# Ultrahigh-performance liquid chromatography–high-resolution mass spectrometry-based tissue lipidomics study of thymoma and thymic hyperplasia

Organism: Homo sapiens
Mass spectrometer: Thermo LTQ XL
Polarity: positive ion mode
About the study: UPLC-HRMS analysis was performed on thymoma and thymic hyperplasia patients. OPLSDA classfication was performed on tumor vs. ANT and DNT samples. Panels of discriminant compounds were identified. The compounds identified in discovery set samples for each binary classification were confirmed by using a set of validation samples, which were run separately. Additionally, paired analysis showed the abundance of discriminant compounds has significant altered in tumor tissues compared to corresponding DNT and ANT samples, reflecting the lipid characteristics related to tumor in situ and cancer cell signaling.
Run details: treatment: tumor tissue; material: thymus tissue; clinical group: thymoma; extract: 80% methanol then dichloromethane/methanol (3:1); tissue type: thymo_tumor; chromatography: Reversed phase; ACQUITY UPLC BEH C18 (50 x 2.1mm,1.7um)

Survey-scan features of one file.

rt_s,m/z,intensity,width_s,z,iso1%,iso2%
953,324.216,5.8e4,49,-,-,-
954,436.341,6.9e4,49,-,-,-
954,1017.797,3.1e4,7,1,74,22
954,1043.812,1.7e4,10,1,69,18
955,712.643,5.7e4,11,1,43,10
955,740.674,4.0e4,9,-,-,-
955,992.766,2.0e4,6,1,71,-
955,593.596,1.8e4,7,-,-,-
955,125.107,1.6e4,51,-,-,-
956,738.659,9.0e4,10,1,36,-
956,116.143,5.9e4,126,-,-,-
957,919.812,2.6e4,32,-,-,-
957,437.344,1.5e4,54,-,-,-
958,890.779,3.8e4,31,-,-,-
959,792.706,1.3e5,9,1,42,9
959,137.045,5.5e4,134,-,-,-
960,1033.828,6.5e4,8,1,65,18
960,130.086,2.9e4,78,-,-,-
960,1004.801,2.0e4,8,1,76,-
961,896.712,1.7e5,6,1,51,12
961,844.737,1.6e5,6,1,42,13
961,924.741,4.9e4,6,1,61,24
961,130.158,2.3e4,52,-,-,-
962,221.060,3.2e4,68,-,-,-
962,892.794,3.0e4,21,1,53,-
962,920.825,2.4e4,15,1,50,17
962,983.812,1.7e4,7,1,52,-
963,790.691,1.2e5,13,1,44,-
963,918.751,3.5e4,17,-,-,-
964,968.767,5.6e4,7,1,62,-
964,588.606,5.1e4,7,1,31,-
964,918.809,4.5e4,30,-,-,-
964,757.752,2.7e4,10,-,-,-
964,996.798,2.4e4,5,1,49,-
965,870.751,5.5e4,9,1,47,13
965,614.621,3.5e4,8,1,41,-
965,994.782,1.6e4,12,1,80,-
966,842.722,1.6e5,8,1,48,-
967,1011.807,1.6e4,7,1,59,-
968,863.690,5.8e4,6,1,80,-
968,901.643,2.7e4,6,1,56,-
968,101.196,2.1e4,5,-,-,-
968,931.725,1.9e4,7,1,79,-
969,100.974,1.3e5,7,-,-,-
969,885.670,8.4e4,8,1,59,16
969,101.085,8.3e4,7,-,-,-
969,752.674,7.1e4,17,1,42,6
969,1037.822,5.2e4,8,1,71,24
969,1083.828,2.3e4,10,1,66,27
969,919.754,2.1e4,16,-,-,-
969,936.777,1.8e4,8,1,81,36
969,726.658,1.8e4,20,-,-,-
969,855.845,1.7e4,11,-,-,-
969,196.743,1.7e4,10,-,-,-
969,809.784,1.3e5,9,1,53,12
969,994.327,8.5e4,9,1,96,76
969,828.826,6.0e4,12,1,57,-
969,621.627,1.5e4,7,1,48,-
971,854.843,2.8e4,10,-,-,-
971,899.706,2.0e4,9,1,56,24
971,102.533,1.5e4,6,-,-,-
972,972.798,3.9e4,7,1,68,-
973,778.691,1.1e5,14,1,40,6
975,804.706,5.9e4,13,1,47,-
975,857.816,5.0e4,8,1,61,17
975,970.783,4.2e4,11,1,61,-
975,1045.828,2.3e4,9,-,-,-
976,832.737,3.5e4,10,1,43,10
976,883.831,2.0e4,11,1,61,-
977,830.721,1.6e4,18,1,58,-
978,102.309,3.4e4,5,-,-,-
978,102.421,1.9e4,5,-,-,-
978,856.737,1.5e4,9,1,62,-
979,740.675,1.1e5,8,1,37,8
979,1089.853,1.8e4,9,1,76,26
979,1024.830,1.7e4,6,1,85,-
979,205.085,1.5e4,31,-,-,-
980,996.798,5.4e4,6,1,61,-
980,823.675,1.5e4,7,1,52,-
982,759.769,9.8e4,8,1,48,11
982,804.826,1.9e4,7,1,49,-
983,849.692,2.7e4,7,1,55,12
984,896.684,2.3e4,6,1,54,-
984,896.852,2.3e4,6,1,60,27
984,897.832,1.6e4,6,1,38,35
985,1069.345,4.0e4,7,1,80,45
985,1068.344,3.3e4,7,-,-,-
985,897.810,3.2e4,8,1,57,17
985,858.874,2.7e4,8,1,55,-
985,870.718,2.4e4,9,1,51,24
985,870.797,2.2e4,8,1,47,-
985,1039.836,2.0e4,7,1,53,28
985,847.739,1.8e4,8,-,-,-
985,898.750,1.5e4,10,1,44,-
986,102.757,1.4e5,8,-,-,-
986,102.869,8.8e4,7,-,-,-
986,901.722,8.5e4,8,1,61,26
986,875.708,4.6e4,10,1,55,13
986,917.696,4.5e4,8,1,71,-
986,102.980,1.6e4,5,-,-,-
